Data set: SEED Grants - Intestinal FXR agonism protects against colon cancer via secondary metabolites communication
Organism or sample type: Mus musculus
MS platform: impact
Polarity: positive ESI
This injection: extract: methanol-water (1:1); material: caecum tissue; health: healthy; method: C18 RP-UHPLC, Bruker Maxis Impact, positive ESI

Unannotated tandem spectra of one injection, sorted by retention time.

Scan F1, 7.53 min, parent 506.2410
mass/charge, relative abundance
105.0677, 100.0
106.0702, 4.1
111.0429, 5.7
119.0466, 21.1
121.0627, 11.9
129.0532, 3.3
143.0813, 2.3
157.0957, 2.0
191.0679, 2.8
249.1054, 38.9
250.1082, 3.1
369.1650, 2.7
465.3265, 2.1

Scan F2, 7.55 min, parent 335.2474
mass/charge, relative abundance
116.9871, 27.8
130.9960, 34.8
140.9821, 94.5
142.9953, 59.7
153.9888, 49.6
154.9924, 29.7
157.0107, 44.6
165.0152, 34.1
166.9952, 34.7
167.9727, 28.8
170.9864, 46.4
174.9849, 100.0
175.0212, 29.8
175.9927, 38.8
179.0329, 33.3
185.0008, 33.6
186.9841, 35.2
189.0018, 82.9
190.9974, 39.1
227.0923, 37.4
317.1743, 54.5
333.1433, 33.5

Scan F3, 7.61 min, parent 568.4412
mass/charge, relative abundance
102.0890, 7.3
123.1140, 12.8
124.1180, 2.2
311.2857, 34.0
312.2906, 8.5
328.3098, 2.0
368.3420, 100.0
369.3459, 23.9
370.3488, 3.7
394.3595, 8.5
568.4427, 17.0

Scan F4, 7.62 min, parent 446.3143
mass/charge, relative abundance
119.0461, 15.6
123.0401, 23.8
124.0451, 3.0
132.0409, 2.1
135.1194, 3.4
136.0725, 100.0
137.0778, 6.8
147.0439, 9.5
150.0606, 2.8
151.0726, 7.8
152.0742, 2.4
162.0262, 3.4
165.0491, 80.5
166.0528, 7.0
175.0860, 2.8
182.0765, 36.0
183.0830, 3.5
188.0643, 2.3
191.0992, 7.3
219.0705, 2.1
430.3252, 2.7
443.3034, 2.4

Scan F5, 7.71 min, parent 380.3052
mass/charge, relative abundance
91.0510, 10.9
93.0676, 16.0
95.0844, 13.2
105.0686, 4.1
107.0846, 9.0
108.0901, 6.8
109.0983, 24.0
118.0834, 100.0
119.0860, 7.5
121.0961, 7.2
123.1164, 3.9
133.0989, 11.4
135.1115, 5.6
147.1103, 6.1
149.1288, 4.1
161.1262, 9.3
167.1419, 4.6
175.1427, 7.2
245.2209, 14.4
263.2291, 12.8
334.3008, 10.0
335.3097, 6.1

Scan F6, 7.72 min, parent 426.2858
mass/charge, relative abundance
105.0649, 3.2
108.9739, 2.7
117.0640, 3.7
119.0828, 5.3
120.0770, 15.3
129.1001, 3.0
161.1290, 3.2
165.0895, 2.8
166.0809, 5.7
171.1085, 3.3
173.0954, 4.3
177.1600, 2.8
195.1058, 3.7
201.1580, 4.2
215.1391, 3.9
227.1677, 3.5
229.1563, 3.0
273.2107, 4.6
324.3236, 3.8
327.2187, 8.1
424.2678, 44.9
426.2846, 100.0

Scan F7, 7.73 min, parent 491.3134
mass/charge, relative abundance
105.0665, 3.4
117.0674, 6.0
121.0997, 3.5
133.0974, 6.5
135.1095, 3.4
140.9835, 3.1
144.0766, 6.3
146.0569, 17.8
147.0750, 3.7
159.0857, 20.6
159.1151, 5.4
160.0919, 10.3
185.1307, 3.1
187.0809, 3.1
188.0650, 100.0
189.0686, 14.7
203.1747, 3.4
205.0897, 6.8
227.0750, 3.7
266.2793, 6.8
311.1804, 3.9
489.2950, 8.9

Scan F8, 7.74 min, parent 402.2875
mass/charge, relative abundance
91.0527, 2.3
95.0845, 2.7
103.0521, 5.3
107.0818, 2.4
119.0812, 2.1
120.0780, 100.0
121.0613, 8.9
121.0809, 7.5
122.0637, 2.5
131.0462, 3.0
133.0992, 2.2
135.1142, 2.6
149.0541, 3.0
166.0815, 20.3
167.0869, 2.6
203.1725, 2.1
311.1811, 2.1
329.1890, 5.4
402.2870, 14.7

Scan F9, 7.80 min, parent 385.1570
mass/charge, relative abundance
140.9814, 100.0
142.9786, 40.0
153.9872, 55.0
154.9957, 28.9
157.0112, 28.7
160.9850, 37.8
161.0046, 30.2
166.9967, 51.8
168.9775, 27.8
169.0038, 33.4
170.9699, 28.2
170.9899, 48.9
174.9870, 34.0
178.9954, 33.1
185.0024, 31.2
186.9866, 44.1
189.0019, 53.1
191.0004, 71.1
197.0033, 34.1
205.0144, 29.2
225.0127, 27.9
311.2848, 37.2

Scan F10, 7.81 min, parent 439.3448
mass/charge, relative abundance
107.0821, 6.0
109.0986, 7.5
119.0830, 13.2
121.0983, 12.3
133.0999, 12.4
135.1141, 9.0
137.1287, 7.8
147.1132, 13.6
149.1294, 17.3
153.0880, 6.0
161.1273, 14.3
163.1438, 11.6
175.1447, 11.0
189.1591, 58.7
191.1742, 50.3
192.1772, 6.8
201.1594, 17.8
203.1742, 100.0
204.1786, 12.6
205.1884, 13.7
215.1733, 5.7
217.1903, 6.1

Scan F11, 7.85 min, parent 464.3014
mass/charge, relative abundance
86.0932, 1.1
109.0983, 1.0
136.0671, 0.8
149.0231, 0.8
154.0797, 1.6
170.9900, 0.8
195.8753, 1.1
206.0820, 0.8
206.8727, 1.0
211.8679, 1.1
215.0316, 0.9
225.0359, 0.9
241.0952, 0.8
294.3087, 1.1
320.3200, 1.4
332.2254, 1.4
351.2201, 10.7
352.2193, 1.9
359.1622, 0.9
369.8917, 0.8
462.2708, 0.8
464.3012, 100.0

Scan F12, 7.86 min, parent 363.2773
mass/charge, relative abundance
130.9979, 41.6
132.9915, 30.1
140.9818, 100.0
142.9767, 78.2
151.0029, 47.4
153.9881, 56.2
154.9931, 52.0
157.0127, 36.9
159.0048, 36.8
166.9947, 70.7
169.0106, 44.9
170.9886, 31.8
171.0093, 33.3
174.9862, 34.0
176.9856, 45.0
177.0155, 60.9
185.0071, 66.3
189.0009, 60.3
190.9989, 63.7
209.0068, 35.7
211.0196, 36.8
223.0183, 51.4

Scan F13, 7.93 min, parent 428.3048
mass/charge, relative abundance
103.0533, 3.8
120.0780, 100.0
121.0807, 8.0
131.0466, 3.5
149.0562, 3.9
166.0829, 28.7
167.0851, 3.7
428.3018, 13.4

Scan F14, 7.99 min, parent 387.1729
mass/charge, relative abundance
116.9773, 19.3
130.9954, 21.9
140.9822, 100.0
142.9796, 18.9
149.0059, 16.7
156.9750, 42.5
157.0088, 26.3
166.9942, 41.1
169.0102, 22.8
170.9901, 37.5
174.9859, 59.1
177.0157, 15.6
185.0050, 24.0
186.9829, 18.5
188.9998, 87.2
190.9967, 30.8
197.0059, 15.6
205.0106, 23.4
209.0069, 48.3
213.0311, 15.5
235.0193, 18.3
237.0353, 20.3

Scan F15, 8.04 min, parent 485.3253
mass/charge, relative abundance
130.0604, 23.1
131.0636, 11.9
132.0408, 51.1
133.0470, 14.4
140.0448, 7.2
157.0716, 24.3
158.0552, 60.6
159.0630, 14.9
174.0515, 20.2
175.0587, 14.1
175.0824, 24.8
202.0416, 11.7
219.0709, 100.0
220.0751, 18.3
284.1563, 7.9
353.2882, 8.2
395.3326, 9.0
396.3335, 7.2
423.3224, 30.7
424.3273, 15.0
467.3236, 8.8
483.3677, 35.4

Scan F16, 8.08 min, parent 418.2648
mass/charge, relative abundance
86.0957, 4.1
91.0551, 3.0
95.0804, 2.8
106.0625, 92.2
107.0652, 3.4
118.0621, 5.7
120.0773, 9.7
130.0627, 6.9
132.0967, 2.6
135.1123, 3.0
146.0938, 5.1
149.1287, 2.7
158.0904, 4.4
200.1379, 4.0
242.1810, 4.3
256.1598, 3.3
270.1774, 2.6
302.1995, 3.1
366.2699, 12.9
367.2777, 5.5
384.2790, 100.0
385.2807, 28.7

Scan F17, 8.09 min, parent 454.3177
mass/charge, relative abundance
91.0519, 2.2
103.0502, 2.5
120.0775, 100.0
121.0803, 11.7
131.0452, 4.2
133.0996, 2.8
149.0541, 2.7
149.1289, 2.1
166.0814, 36.2
175.1415, 2.4

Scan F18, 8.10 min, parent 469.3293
mass/charge, relative abundance
117.0677, 2.2
119.0881, 2.0
130.0626, 4.5
132.0749, 2.2
143.0717, 2.1
144.0760, 7.5
146.0564, 29.8
159.0866, 31.2
160.0892, 3.6
166.0816, 3.8
172.9739, 2.5
175.9825, 2.4
188.0648, 100.0
189.0698, 13.7
191.0161, 2.1
205.0904, 15.1
423.3272, 2.0
467.3173, 3.3

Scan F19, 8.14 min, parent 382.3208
mass/charge, relative abundance
79.0535, 4.3
93.0690, 7.9
95.0844, 10.1
96.1034, 2.8
97.0977, 3.7
107.0832, 11.3
109.0978, 16.0
110.1044, 2.5
111.1125, 6.5
118.0829, 100.0
119.0879, 10.5
121.0993, 19.0
135.1143, 24.0
136.1125, 6.0
137.1350, 2.7
149.1269, 7.8
174.9830, 3.4
176.9845, 2.5
247.2358, 5.7
248.2433, 2.7
265.2402, 3.7
336.3185, 4.7

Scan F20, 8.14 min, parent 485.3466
mass/charge, relative abundance
130.0616, 4.6
132.0413, 10.3
133.0465, 1.6
156.0405, 1.2
157.0721, 9.0
158.0557, 14.7
159.0573, 1.9
173.0648, 3.4
174.0514, 3.1
175.0533, 1.3
175.0815, 8.4
186.0788, 1.6
202.0476, 1.4
219.0698, 14.0
220.0705, 2.7
366.3149, 1.6
423.3255, 1.6
424.3263, 2.2
440.3052, 2.1
467.3074, 1.3
482.3572, 1.2
485.3461, 100.0

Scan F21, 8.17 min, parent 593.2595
mass/charge, relative abundance
293.1992, 3.9
294.2052, 0.8
321.2304, 3.1
322.2322, 0.8
447.2050, 0.9
459.2076, 1.2
460.2165, 2.3
461.2223, 3.7
473.2274, 0.7
487.2353, 0.8
492.2410, 1.1
505.2066, 2.6
506.2123, 1.3
519.2195, 0.7
533.2408, 22.3
534.2428, 7.3
535.2455, 1.4
547.2575, 0.8
564.2256, 1.0
565.2651, 1.0
591.4434, 24.2
593.2595, 100.0

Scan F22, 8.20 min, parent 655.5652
mass/charge, relative abundance
337.2613, 11.2
338.2675, 3.6
339.2773, 100.0
340.2812, 20.9
341.2849, 3.4

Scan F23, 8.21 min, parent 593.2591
mass/charge, relative abundance
81.0698, 3.7
110.0745, 3.6
168.9862, 3.2
188.0686, 4.4
197.0758, 3.5
293.2017, 17.1
294.2050, 2.9
321.2327, 13.4
322.2389, 2.9
421.9895, 3.1
431.1753, 3.1
434.3770, 3.3
447.2074, 3.0
473.2251, 3.0
533.2437, 17.8
534.2435, 6.0
535.2499, 4.0
590.5110, 4.0
591.3820, 3.0
591.4427, 90.5
591.5254, 3.1
593.2616, 100.0

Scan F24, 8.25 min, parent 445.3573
mass/charge, relative abundance
149.0928, 14.9
151.0726, 100.0
152.0767, 13.3
163.0704, 7.5
163.1067, 16.2
163.1445, 7.7
165.0871, 93.5
173.0965, 7.8
177.0884, 26.0
187.1063, 9.1
189.1247, 9.4
190.0976, 10.9
191.1026, 47.0
199.1131, 10.2
205.1183, 45.8
206.1239, 7.0
216.1065, 7.9
284.2347, 8.7
400.3260, 13.3
427.3447, 8.0
428.3167, 13.0
442.3159, 16.6

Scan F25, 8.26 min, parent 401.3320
mass/charge, relative abundance
97.0989, 8.9
120.0822, 9.9
121.9610, 9.7
130.9964, 18.4
131.0794, 11.9
137.0568, 100.0
140.9865, 11.2
149.0025, 11.4
152.9498, 9.6
161.0032, 12.4
163.0743, 13.1
177.0860, 39.8
178.0903, 10.4
188.9974, 9.6
191.0993, 20.5
192.9948, 11.7
199.0531, 11.5
221.0352, 9.6
223.0206, 11.3
296.2794, 9.2
360.1737, 8.8
399.2845, 9.4

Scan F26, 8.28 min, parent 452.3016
mass/charge, relative abundance
96.0912, 5.3
98.9816, 4.6
130.0842, 3.7
132.0996, 3.8
145.0943, 6.4
164.9694, 4.5
166.0760, 7.2
169.0171, 4.7
175.1054, 4.1
183.0393, 7.3
188.0635, 10.7
212.0920, 4.8
213.0012, 3.8
238.2558, 4.3
240.2692, 4.0
248.9926, 3.7
251.1568, 5.0
273.1183, 4.7
296.2379, 5.9
331.2043, 5.2
449.3425, 4.9
452.3012, 100.0

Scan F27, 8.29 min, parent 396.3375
mass/charge, relative abundance
86.0954, 60.7
87.0993, 4.9
95.0862, 9.1
121.0978, 14.3
132.0990, 100.0
135.1157, 8.2
148.9621, 4.8
149.0065, 5.2
170.9892, 12.1
171.9958, 5.0
174.9852, 17.6
176.9787, 6.7
176.9994, 9.7
189.0014, 23.4
190.9964, 9.4
231.0455, 5.0
247.2317, 7.8
265.2499, 8.2
282.2734, 5.3
367.1934, 4.9
376.3161, 5.0
394.3198, 10.4

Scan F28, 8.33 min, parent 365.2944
mass/charge, relative abundance
91.0521, 6.8
106.9632, 7.0
121.0555, 5.6
126.0753, 9.6
128.9965, 5.9
147.0079, 6.7
157.0122, 5.5
163.9793, 5.9
174.9961, 6.8
188.9958, 6.0
204.0233, 7.9
207.0245, 5.7
207.1016, 6.3
220.0296, 6.9
235.0390, 5.8
267.0599, 6.3
279.1021, 5.7
309.1127, 5.6
318.3025, 10.3
348.3282, 6.1
363.2815, 7.2
365.2936, 100.0

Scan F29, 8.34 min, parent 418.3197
mass/charge, relative abundance
86.0849, 3.5
95.0896, 3.9
123.0397, 3.9
133.9279, 3.1
137.0572, 35.1
138.0595, 6.4
147.0406, 3.6
154.0804, 4.5
155.0066, 3.5
162.0635, 3.3
163.0730, 7.9
170.9889, 4.7
174.9836, 6.2
177.0853, 13.2
178.0941, 4.8
185.0200, 3.4
205.0496, 3.2
211.0720, 3.5
227.0420, 7.8
400.3240, 8.1
401.3304, 3.5
418.3213, 100.0

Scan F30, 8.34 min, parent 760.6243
mass/charge, relative abundance
154.0770, 2.5
155.0886, 3.0
177.0150, 3.2
188.9987, 3.0
197.0463, 3.0
239.0572, 2.7
264.0551, 2.2
300.1573, 2.4
363.2710, 2.7
365.2975, 13.6
366.2977, 5.3
386.1911, 2.7
387.1931, 2.3
399.2267, 4.8
403.0781, 2.6
418.3192, 100.0
419.3244, 25.2
420.3273, 3.5
427.1408, 5.5
496.4498, 3.8
724.4592, 2.5
757.4783, 2.3
